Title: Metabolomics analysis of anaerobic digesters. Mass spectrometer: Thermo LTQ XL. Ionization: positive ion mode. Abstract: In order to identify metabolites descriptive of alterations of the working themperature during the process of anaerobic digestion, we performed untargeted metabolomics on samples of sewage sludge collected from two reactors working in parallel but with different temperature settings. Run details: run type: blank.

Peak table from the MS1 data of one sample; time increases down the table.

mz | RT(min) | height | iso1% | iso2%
60.044 | 9.36 | 3.0e5 | - | -
181.028 | 9.36 | 1.7e5 | - | -
297.991 | 9.36 | 2.5e4 | - | -
164.103 | 9.36 | 1.5e4 | - | -
104.106 | 9.36 | 1.4e4 | - | -
98.975 | 9.36 | 1.2e4 | - | -
171.131 | 9.36 | 7.0e3 | - | -
165.109 | 9.37 | 7.7e4 | - | -
294.929 | 9.37 | 2.7e4 | - | -
146.094 | 9.37 | 1.1e4 | - | -
194.560 | 9.37 | 7.7e3 | - | -
89.079 | 9.37 | 5.9e3 | - | -
378.322 | 9.37 | 5.8e3 | - | -
256.973 | 9.39 | 2.5e4 | - | -
324.061 | 9.39 | 8.0e3 | - | -
286.254 | 9.39 | 7.0e3 | - | -
184.045 | 9.39 | 6.4e3 | - | -
288.117 | 9.42 | 1.9e4 | - | -
256.965 | 9.42 | 1.0e4 | - | -
144.981 | 9.42 | 5.0e3 | - | -
170.128 | 9.43 | 9.8e4 | - | -
354.941 | 9.43 | 1.5e4 | - | -
289.113 | 9.43 | 1.1e4 | - | -
269.100 | 9.43 | 1.1e4 | - | -
109.076 | 9.43 | 6.3e3 | - | -
196.952 | 9.45 | 1.1e5 | - | -
60.349 | 9.45 | 1.0e4 | - | -
114.892 | 9.45 | 9.8e3 | - | -
155.154 | 9.45 | 7.8e3 | - | -
139.988 | 9.45 | 7.1e3 | - | -
289.109 | 9.45 | 7.0e3 | - | -
523.301 | 9.46 | 2.4e4 | - | -
112.895 | 9.46 | 2.3e4 | - | -
309.098 | 9.46 | 1.5e4 | - | -
146.093 | 9.46 | 1.3e4 | - | -
286.097 | 9.46 | 1.2e4 | - | -
362.025 | 9.46 | 9.8e3 | - | -
193.144 | 9.46 | 9.3e3 | - | -
399.999 | 9.46 | 7.8e3 | - | -
105.042 | 9.48 | 1.3e4 | - | -
151.096 | 9.48 | 6.8e3 | - | -
316.985 | 9.49 | 1.9e4 | - | -
96.922 | 9.49 | 1.3e4 | - | -
60.044 | 9.51 | 3.4e5 | - | -
286.122 | 9.51 | 3.1e4 | - | -
138.938 | 9.51 | 2.5e4 | - | -
324.061 | 9.52 | 1.2e4 | - | -
56.049 | 9.52 | 6.4e3 | - | -
241.528 | 9.52 | 6.1e3 | - | -
166.113 | 9.52 | 6.1e3 | - | -
325.072 | 9.54 | 4.8e4 | - | -
158.985 | 9.54 | 1.4e4 | - | -
222.151 | 9.54 | 9.9e3 | - | -
158.012 | 9.55 | 3.3e4 | - | -
268.102 | 9.55 | 2.3e4 | - | -
567.328 | 9.55 | 1.2e4 | - | -
98.975 | 9.55 | 1.2e4 | - | -
436.254 | 9.55 | 7.0e3 | - | -
95.024 | 9.55 | 5.6e3 | - | -
204.141 | 9.57 | 2.9e4 | - | -
309.098 | 9.57 | 1.8e4 | - | -
458.635 | 9.57 | 8.7e3 | - | -
268.083 | 9.57 | 5.8e3 | - | -
83.060 | 9.58 | 9.9e3 | - | -
136.940 | 9.60 | 2.9e5 | - | -
74.096 | 9.60 | 1.6e5 | - | -
305.087 | 9.60 | 8.8e3 | - | -
324.076 | 9.60 | 8.7e3 | - | -
391.224 | 9.61 | 6.6e3 | - | -
204.995 | 9.63 | 6.5e3 | - | -
77.004 | 9.63 | 5.7e3 | - | -
267.171 | 9.63 | 5.5e3 | - | -
120.966 | 9.64 | 1.3e5 | - | -
288.117 | 9.64 | 2.6e4 | - | -
398.002 | 9.64 | 1.5e4 | - | -
77.070 | 9.64 | 8.4e3 | - | -
139.990 | 9.64 | 7.1e3 | - | -
94.929 | 9.64 | 6.2e3 | - | -
178.125 | 9.66 | 3.7e4 | - | -
182.031 | 9.66 | 9.2e3 | - | -
164.079 | 9.66 | 7.4e3 | - | -
165.109 | 9.67 | 1.3e5 | - | -
309.098 | 9.67 | 2.1e4 | - | -
164.097 | 9.67 | 6.9e3 | - | -
111.091 | 9.67 | 6.7e3 | - | -
571.219 | 9.67 | 6.1e3 | - | -
241.049 | 9.70 | 1.2e4 | - | -
164.098 | 9.70 | 7.8e3 | - | -
144.982 | 9.70 | 6.5e3 | - | -
146.099 | 9.70 | 5.3e3 | - | -
326.068 | 9.72 | 5.1e4 | - | -
164.140 | 9.72 | 1.1e4 | - | -
286.044 | 9.72 | 8.8e3 | - | -
286.183 | 9.72 | 8.6e3 | - | -
256.939 | 9.72 | 7.0e3 | - | -
325.072 | 9.73 | 5.9e4 | - | -
117.113 | 9.73 | 1.2e4 | - | -
77.071 | 9.73 | 8.0e3 | - | -
268.097 | 9.75 | 4.4e4 | - | -
104.107 | 9.75 | 1.3e4 | - | -
166.113 | 9.75 | 9.8e3 | - | -
326.066 | 9.76 | 5.1e4 | 14 | -
146.093 | 9.76 | 2.3e4 | - | -
242.087 | 9.76 | 1.6e4 | - | -
286.099 | 9.76 | 1.5e4 | - | -
289.113 | 9.76 | 1.4e4 | - | -
119.089 | 9.76 | 1.2e4 | - | -
406.202 | 9.76 | 1.0e4 | - | -
254.157 | 9.76 | 8.6e3 | - | -
321.131 | 9.76 | 7.5e3 | - | -
155.154 | 9.76 | 7.1e3 | - | -
137.943 | 9.76 | 6.7e3 | - | -
167.110 | 9.76 | 6.4e3 | - | -
260.044 | 9.78 | 2.1e4 | - | -
131.162 | 9.78 | 8.5e3 | - | -
399.999 | 9.78 | 6.1e3 | - | -
165.109 | 9.79 | 1.4e5 | - | -
101.071 | 9.79 | 9.1e4 | - | -
81.987 | 9.79 | 4.3e4 | - | -
60.045 | 9.79 | 7.0e3 | - | -
164.106 | 9.81 | 7.2e4 | - | -
286.108 | 9.81 | 5.4e4 | - | -
324.061 | 9.81 | 1.3e4 | - | -
324.077 | 9.81 | 1.1e4 | - | -
199.180 | 9.81 | 9.5e3 | - | -
172.152 | 9.81 | 8.8e3 | - | -
180.987 | 9.81 | 7.2e3 | - | -
118.086 | 9.82 | 2.7e5 | - | -
553.207 | 9.82 | 1.3e4 | - | -
193.143 | 9.82 | 8.1e3 | - | -
202.969 | 9.82 | 6.9e3 | - | -
274.273 | 9.82 | 6.2e3 | - | -
213.934 | 9.82 | 5.8e3 | - | -
286.093 | 9.84 | 9.2e3 | - | -
270.094 | 9.84 | 7.7e3 | - | -
200.019 | 9.85 | 1.0e4 | - | -
214.083 | 9.88 | 1.1e4 | - | -
286.136 | 9.88 | 7.2e3 | - | -
176.139 | 9.90 | 2.7e5 | - | -
241.528 | 9.90 | 1.1e4 | - | -
237.978 | 9.90 | 1.0e4 | - | -
165.013 | 9.90 | 7.7e3 | - | -
164.099 | 9.90 | 7.3e3 | - | -
284.085 | 9.91 | 8.9e3 | - | -
165.109 | 9.93 | 1.3e5 | 7 | -
326.068 | 9.93 | 5.2e4 | - | -
278.955 | 9.94 | 3.3e4 | - | -
309.098 | 9.94 | 2.9e4 | - | -
164.119 | 9.94 | 1.0e4 | - | -
136.940 | 9.96 | 2.5e5 | - | -
286.105 | 9.96 | 3.3e4 | - | -
164.099 | 9.96 | 1.0e4 | - | -
151.096 | 9.96 | 8.5e3 | - | -
277.104 | 9.96 | 7.9e3 | - | -
411.321 | 9.97 | 7.5e3 | - | -
286.098 | 9.99 | 1.2e4 | - | -
480.279 | 9.99 | 8.2e3 | - | -
81.044 | 9.99 | 7.1e3 | - | -
114.091 | 10.00 | 1.3e4 | - | -
60.057 | 10.00 | 6.6e3 | - | -
399.999 | 10.00 | 6.6e3 | - | -
268.081 | 10.02 | 6.2e3 | - | -
320.094 | 10.03 | 2.5e4 | - | -
146.099 | 10.03 | 1.0e4 | - | -
274.273 | 10.03 | 8.0e3 | - | -
466.622 | 10.03 | 7.0e3 | - | -
303.067 | 10.05 | 4.1e4 | - | -
200.019 | 10.05 | 8.8e3 | - | -
167.110 | 10.05 | 6.9e3 | - | -
458.635 | 10.06 | 1.1e4 | - | -
341.024 | 10.06 | 9.0e3 | - | -
164.123 | 10.06 | 8.0e3 | - | -
193.141 | 10.06 | 6.2e3 | - | -
177.142 | 10.08 | 1.2e4 | - | -
207.159 | 10.08 | 1.0e4 | - | -
65.019 | 10.08 | 9.0e3 | - | -
200.018 | 10.08 | 6.5e3 | - | -
81.987 | 10.09 | 5.1e4 | - | -
198.950 | 10.09 | 8.5e3 | - | -
164.106 | 10.11 | 5.5e4 | - | -
326.067 | 10.11 | 5.1e4 | - | -
263.178 | 10.11 | 3.0e4 | - | -
256.964 | 10.11 | 1.7e4 | - | -
611.173 | 10.11 | 1.0e4 | - | -
156.042 | 10.12 | 1.4e4 | - | -
165.109 | 10.14 | 1.5e5 | - | -
98.975 | 10.14 | 1.2e4 | - | -
158.984 | 10.14 | 1.1e4 | - | -
286.090 | 10.14 | 9.0e3 | - | -
391.284 | 10.15 | 1.4e4 | - | -
214.083 | 10.15 | 1.1e4 | - | -
567.328 | 10.15 | 9.7e3 | - | -
286.137 | 10.15 | 9.1e3 | - | -
184.045 | 10.15 | 7.7e3 | - | -
193.143 | 10.15 | 6.9e3 | - | -
324.061 | 10.17 | 1.5e4 | - | -
269.103 | 10.17 | 7.5e3 | - | -
288.117 | 10.18 | 2.3e4 | - | -
288.121 | 10.18 | 8.6e3 | - | -
610.178 | 10.18 | 7.4e3 | - | -
